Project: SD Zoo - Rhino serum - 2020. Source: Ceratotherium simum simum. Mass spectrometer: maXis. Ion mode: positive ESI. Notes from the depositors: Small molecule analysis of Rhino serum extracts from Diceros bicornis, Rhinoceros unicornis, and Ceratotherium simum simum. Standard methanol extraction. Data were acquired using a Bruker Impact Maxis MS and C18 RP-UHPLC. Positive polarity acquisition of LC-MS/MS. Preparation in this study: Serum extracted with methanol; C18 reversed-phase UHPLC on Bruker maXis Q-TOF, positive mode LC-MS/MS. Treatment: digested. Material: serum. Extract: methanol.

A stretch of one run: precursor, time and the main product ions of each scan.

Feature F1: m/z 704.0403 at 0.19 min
<pre>
540.009 : 5;
602.019 : 21;
622.022 : 5;
644.010 : 100;
645.013 : 13
</pre>

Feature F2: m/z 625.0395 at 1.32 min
<pre>
477.990 : 5;
540.006 : 12;
622.030 : 100;
623.033 : 18
</pre>

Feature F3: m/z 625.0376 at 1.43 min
<pre>
477.990 : 5;
540.006 : 13;
622.028 : 100;
623.032 : 20
</pre>

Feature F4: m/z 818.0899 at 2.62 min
<pre>
197.068 : 100;
198.072 : 15;
541.017 : 4;
644.008 : 14
</pre>

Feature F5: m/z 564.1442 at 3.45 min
<pre>
130.064 : 6;
214.020 : 31;
232.027 : 55;
238.038 : 7;
250.039 : 39;
251.044 : 5;
268.050 : 100;
269.055 : 7;
270.057 : 8;
286.061 : 5;
389.082 : 33;
390.084 : 12;
407.091 : 81;
408.096 : 24
</pre>

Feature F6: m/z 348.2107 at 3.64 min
<pre>
84.082 : 15;
128.105 : 4;
166.157 : 5;
184.170 : 100;
185.173 : 13;
186.020 : 6;
191.065 : 8
</pre>

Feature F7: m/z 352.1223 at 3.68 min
<pre>
118.067 : 5;
145.076 : 100;
146.076 : 11;
163.032 : 7;
164.036 : 4;
165.048 : 22;
171.054 : 12;
188.082 : 6
</pre>

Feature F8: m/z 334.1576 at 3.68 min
<pre>
125.099 : 5;
135.086 : 4;
164.039 : 58;
165.048 : 100;
166.051 : 8;
167.048 : 6;
177.051 : 4;
299.121 : 10;
316.147 : 10;
317.134 : 32;
318.141 : 5;
334.158 : 39
</pre>

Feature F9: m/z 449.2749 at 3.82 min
<pre>
139.005 : 5;
447.249 : 15;
449.270 : 100
</pre>

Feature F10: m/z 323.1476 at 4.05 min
<pre>
106.064 : 37;
107.075 : 6;
134.061 : 27;
146.058 : 12;
162.055 : 19;
163.033 : 11;
164.042 : 14;
165.048 : 100;
177.047 : 7;
181.042 : 4;
205.042 : 9;
308.089 : 12;
321.160 : 5
</pre>

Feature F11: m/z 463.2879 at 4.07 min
<pre>
286.049 : 6;
461.271 : 10;
463.288 : 100
</pre>

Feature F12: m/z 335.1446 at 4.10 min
<pre>
164.040 : 100;
165.047 : 61;
166.050 : 7;
167.044 : 8;
290.130 : 12;
317.130 : 25;
335.142 : 49
</pre>

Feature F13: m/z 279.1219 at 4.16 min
<pre>
97.034 : 5;
106.068 : 5;
117.057 : 100;
118.060 : 11;
133.075 : 6;
136.028 : 7;
146.061 : 8;
163.032 : 94;
164.039 : 23;
165.045 : 6;
247.113 : 10;
248.115 : 5;
260.119 : 20;
261.129 : 7
</pre>

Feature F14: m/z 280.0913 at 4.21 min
<pre>
117.057 : 61;
118.062 : 9;
133.074 : 9;
136.020 : 10;
146.059 : 7;
148.030 : 5;
157.016 : 6;
163.032 : 100;
164.039 : 21;
219.137 : 4;
247.111 : 5;
260.124 : 10;
278.124 : 4;
280.091 : 30
</pre>

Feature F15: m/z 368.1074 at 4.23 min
<pre>
144.043 : 6;
145.052 : 47;
146.053 : 9;
160.076 : 41;
161.074 : 6;
162.055 : 67;
165.049 : 100;
166.049 : 13;
167.043 : 8;
167.072 : 6;
172.043 : 6;
181.078 : 6;
204.058 : 6;
309.163 : 6
</pre>

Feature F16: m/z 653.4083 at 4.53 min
<pre>
244.972 : 6;
478.890 : 7;
605.790 : 11;
634.771 : 5;
651.383 : 7;
653.404 : 100
</pre>

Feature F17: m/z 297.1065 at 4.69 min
<pre>
105.070 : 20;
133.069 : 5;
164.041 : 10;
165.049 : 100;
166.050 : 11;
167.043 : 5;
237.109 : 6
</pre>

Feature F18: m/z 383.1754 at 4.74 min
<pre>
145.066 : 8;
163.033 : 100;
164.038 : 12;
165.048 : 78;
173.096 : 12;
201.126 : 14;
232.097 : 11;
247.090 : 8;
260.116 : 17;
264.087 : 11;
288.060 : 13;
290.072 : 27;
316.052 : 19;
334.066 : 12
</pre>

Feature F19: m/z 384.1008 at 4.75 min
<pre>
123.042 : 7;
136.021 : 13;
163.033 : 100;
164.035 : 14;
165.048 : 36;
172.039 : 10;
201.127 : 14;
247.085 : 10;
260.118 : 7;
288.057 : 11;
290.076 : 23;
306.072 : 8;
316.055 : 33;
334.065 : 7
</pre>

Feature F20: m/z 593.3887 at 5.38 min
<pre>
111.080 : 3;
181.088 : 3;
593.387 : 100
</pre>

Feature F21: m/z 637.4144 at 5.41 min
<pre>
113.059 : 6;
295.147 : 4;
637.414 : 100
</pre>

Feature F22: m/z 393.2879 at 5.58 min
<pre>
209.130 : 7;
292.200 : 9;
302.186 : 6;
303.194 : 5;
335.147 : 5;
343.227 : 8;
376.261 : 100;
377.263 : 34
</pre>

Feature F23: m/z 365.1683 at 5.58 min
<pre>
106.068 : 8;
123.080 : 6;
132.069 : 7;
145.097 : 5;
164.918 : 5;
165.048 : 100;
166.052 : 6;
167.044 : 6;
173.098 : 16;
174.100 : 5;
201.126 : 44;
202.130 : 10;
237.110 : 6
</pre>

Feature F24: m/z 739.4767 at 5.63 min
<pre>
193.083 : 4;
739.481 : 100
</pre>

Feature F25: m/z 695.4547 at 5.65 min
<pre>
364.210 : 3;
437.188 : 3;
693.341 : 3;
695.456 : 100
</pre>

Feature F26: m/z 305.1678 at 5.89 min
<pre>
164.040 : 85;
165.048 : 100;
166.049 : 13;
167.045 : 5;
305.168 : 35
</pre>

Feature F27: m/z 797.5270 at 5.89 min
<pre>
381.184 : 6;
383.150 : 3;
437.191 : 53;
438.198 : 14;
439.199 : 4;
794.440 : 12;
795.463 : 4;
797.523 : 100
</pre>

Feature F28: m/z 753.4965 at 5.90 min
<pre>
189.045 : 2;
251.129 : 2;
270.025 : 2;
437.193 : 26;
438.196 : 6;
439.200 : 4;
750.407 : 4;
751.414 : 2;
753.499 : 100
</pre>

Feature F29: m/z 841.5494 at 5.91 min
<pre>
307.956 : 3;
425.204 : 3;
437.192 : 17;
438.193 : 5;
837.460 : 3;
838.473 : 7;
839.470 : 5;
841.550 : 100
</pre>

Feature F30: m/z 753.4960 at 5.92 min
<pre>
281.034 : 1;
437.197 : 26;
438.197 : 6;
475.123 : 1;
751.420 : 3;
753.497 : 100
</pre>
